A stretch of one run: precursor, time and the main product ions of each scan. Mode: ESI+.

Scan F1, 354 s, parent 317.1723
149.0597 100
105.0336 31
197.0444 19
150.0613 10
119.0880 8
131.0846 7
149.1013 7
107.0862 6
133.0653 6
109.1006 6
315.0935 6
257.1503 5
133.0992 5
135.0428 5
157.0997 5
163.0389 4
151.0649 4
93.0713 4

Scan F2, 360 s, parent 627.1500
163.0390 100
624.0328 36
295.0584 19
447.1073 11
164.0425 8
313.0716 8
267.0648 7
268.0723 6
145.0274 6
625.0276 5
448.1093 5
161.0598 4
285.0775 4
135.0430 4
269.0780 4
296.0646 4
542.0098 4
314.0762 4

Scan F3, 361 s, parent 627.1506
163.0390 100
624.0346 93
295.0594 25
447.1056 20
625.0361 13
164.0418 11
268.0723 10
161.0613 8
313.0704 8
267.0662 7
269.0778 7
135.0441 7
542.0108 7
623.0309 7
375.2129 6
296.0662 6
205.0482 6
283.0604 5

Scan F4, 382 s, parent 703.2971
703.2971 100
658.2582 13
659.2654 11
657.2554 10
685.2849 9
660.2625 6
686.2884 5
687.2908 3
556.1944 2
674.2573 2
630.2315 2
633.2493 2
700.3567 2
661.2621 1
701.3631 1
675.2618 1
631.2414 1
557.1962 1

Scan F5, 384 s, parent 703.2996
703.2971 100
658.2603 14
657.2596 13
685.2890 8
659.2622 8
660.2617 3
686.2852 3
687.2919 3
337.1054 2
661.2580 2
557.2034 2
675.2640 2
373.2016 2
701.3652 2
630.2126 2
700.3575 2
359.2233 1
389.1914 1

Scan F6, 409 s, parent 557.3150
339.1480 100
357.1583 41
321.1388 25
340.1518 17
557.3102 17
358.1568 10
555.2944 9
337.1050 8
303.1292 8
109.0653 5
305.1376 5
275.1250 5
159.1163 4
203.1398 4
341.1591 4
291.1223 4
259.1342 4
107.0856 3

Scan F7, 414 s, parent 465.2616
155.0104 100
311.2572 64
287.0547 22
98.9835 21
312.2627 12
237.2216 7
135.1151 6
288.0561 6
131.0852 5
149.0995 5
107.0845 5
423.2525 5
83.0876 5
219.2125 5
123.1143 4
135.0822 4
147.1160 4
311.2076 4

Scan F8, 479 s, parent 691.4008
691.4036 100
519.2999 14
376.2447 10
413.1819 10
337.1051 9
689.4048 5
439.2449 5
157.1007 4
137.0970 4
95.0864 4
123.1185 4

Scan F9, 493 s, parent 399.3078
399.3095 100
175.0148 21
231.0779 10
149.0989 7
93.0712 5
311.2963 4
161.0940 3

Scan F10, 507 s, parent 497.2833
497.2885 100
494.5667 20
495.5702 12
495.3380 6
495.2854 5
441.2112 4
149.0988 4

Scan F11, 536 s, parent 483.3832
483.3793 100
289.1390 10
133.0982 9
95.0872 5

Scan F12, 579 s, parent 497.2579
494.5678 100
495.5684 39
189.0040 11
225.0389 10
203.0201 6
169.0155 6
332.1587 6

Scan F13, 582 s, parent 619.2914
561.2872 100
562.2900 34
593.2774 15
540.0062 11
461.2318 7
460.2253 6
533.2552 6
563.2930 5
459.2190 5
575.2656 4
594.2807 4
477.9898 4
589.2818 4
558.0172 4
592.2697 3
505.2239 3
462.2391 3
473.2343 3

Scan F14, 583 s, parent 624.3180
621.3077 100
622.3110 50
622.0289 43
561.2872 24
562.2898 10
540.0066 4
593.2777 4
461.2334 2
563.2942 2

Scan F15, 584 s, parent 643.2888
643.2894 100
640.9112 16
640.4024 10
641.4172 5
519.4108 5
517.3859 4
183.0436 2

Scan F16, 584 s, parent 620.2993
561.2863 100
562.2896 33
540.0062 24
593.2751 15
477.9902 11
558.0165 8
461.2345 8
460.2259 7
563.2935 6
533.2559 6
594.2798 5
475.9934 5
589.2798 4
455.9870 4
393.9712 4
459.2195 4
413.9767 4
575.2654 4

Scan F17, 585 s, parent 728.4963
728.4976 100
603.5352 65
604.5374 26
601.5192 23
599.5080 15
148.9985 13
600.5200 11
605.5448 11
505.3401 9
341.3065 7
337.1009 7
725.4937 7
602.5222 7
599.4421 6
552.5025 6
183.0398 5
337.2747 5
726.5033 5

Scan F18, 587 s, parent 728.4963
337.1037 100
728.4960 82
603.5349 61
599.5025 20
604.5389 20
338.1060 12
601.5144 12
602.5249 8
605.5494 8
725.5090 7
337.2764 7
341.3082 7
413.2600 6
339.2925 5
183.0444 5
148.9961 5
109.1003 4
135.1214 4

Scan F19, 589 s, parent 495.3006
495.3004 100
494.5648 92
495.5673 28

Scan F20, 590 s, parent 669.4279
669.4299 100
667.4034 24
575.4995 10
573.4796 8
646.4261 8
646.9337 4

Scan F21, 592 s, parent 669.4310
669.4297 100
667.3993 26
667.3141 13
575.4927 8
475.2912 6
573.4985 5

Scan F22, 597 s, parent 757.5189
757.5164 100
184.0749 25
631.5654 23
755.4490 21
629.4385 13
632.5677 9
629.5531 8
575.4973 5
389.2462 4
630.4465 4
505.3378 4
183.0396 4
369.3330 4
754.5588 4
277.1798 4
97.1018 4
633.5729 4
630.5652 3

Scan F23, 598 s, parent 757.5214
757.5175 100
631.5653 27
184.0737 23
755.4490 22
629.4398 16
632.5723 9
629.5474 7
630.4471 7
186.1283 5
633.5690 5
183.0391 4
505.3211 4
575.5012 4
630.5507 4
337.2830 4
337.1032 3
754.5562 3
117.0909 3

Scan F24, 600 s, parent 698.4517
698.4495 100
575.5037 76
576.5015 27
597.4772 9
573.4791 8
313.2789 7
574.4982 7
599.5004 7
148.9986 6
675.9672 6
675.4457 6
183.0394 6
577.5087 5
109.0990 5
95.0848 5
262.2527 5
337.2741 5
601.5153 4

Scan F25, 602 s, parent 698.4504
575.5033 100
698.4520 90
576.5065 26
573.4875 14
597.4853 13
313.2737 11
95.0859 10
577.5145 9
239.2381 7
263.2345 7
337.2734 7
183.0398 7
675.9457 6
149.0002 6
599.5096 6
121.1028 6
695.4735 6
175.1442 5

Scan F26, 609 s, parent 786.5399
786.5403 100
184.0734 47
659.5979 7
611.4327 5
277.1815 5
660.5980 5
447.2973 5
621.4223 4
185.0745 4
784.6011 4
603.5340 4
117.0892 3
371.2447 3
505.3298 3
186.1212 3
365.1386 2
335.2524 2
599.5036 2

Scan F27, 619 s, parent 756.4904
756.4911 100
631.5649 18
632.5745 10
313.2728 8
184.0729 7
753.5370 6
733.4930 6
335.2577 5
183.0446 5
733.9952 5
148.9946 4
475.2924 4
627.5297 4
533.3336 4
87.0435 3
314.2787 3
629.5472 3
734.4955 3

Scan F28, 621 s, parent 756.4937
756.4908 100
631.5673 30
632.5706 11
184.0721 10
753.5345 8
148.9974 7
335.2566 6
475.2860 6
733.4820 6
337.2701 5
627.5294 5
533.3224 5
629.5434 5
313.2715 5
337.1687 4
87.0448 4
707.4546 4
417.2428 3

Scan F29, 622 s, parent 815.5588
815.5573 100
337.1042 16
673.6116 13
184.0731 12
631.5653 9
674.6268 5
621.4259 5
117.0890 5
505.3331 4
389.2506 4
563.3766 4
447.2883 4
738.5041 3
338.1092 3
680.4644 3
679.4543 3
632.5779 3
186.1236 3

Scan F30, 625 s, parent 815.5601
815.5595 100
673.6094 21
337.1037 15
184.0732 15
631.5621 9
674.6092 7
675.6137 4
338.1081 4
745.4706 4
389.2453 4
632.5748 4
109.1035 4
563.3685 3
117.0886 3
621.4163 3

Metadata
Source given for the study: food metagenome
Acquired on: maXis
Method: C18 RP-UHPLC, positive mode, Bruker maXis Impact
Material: lavender
Setting: food
Food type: Lavendar
Extract: ethanol
Data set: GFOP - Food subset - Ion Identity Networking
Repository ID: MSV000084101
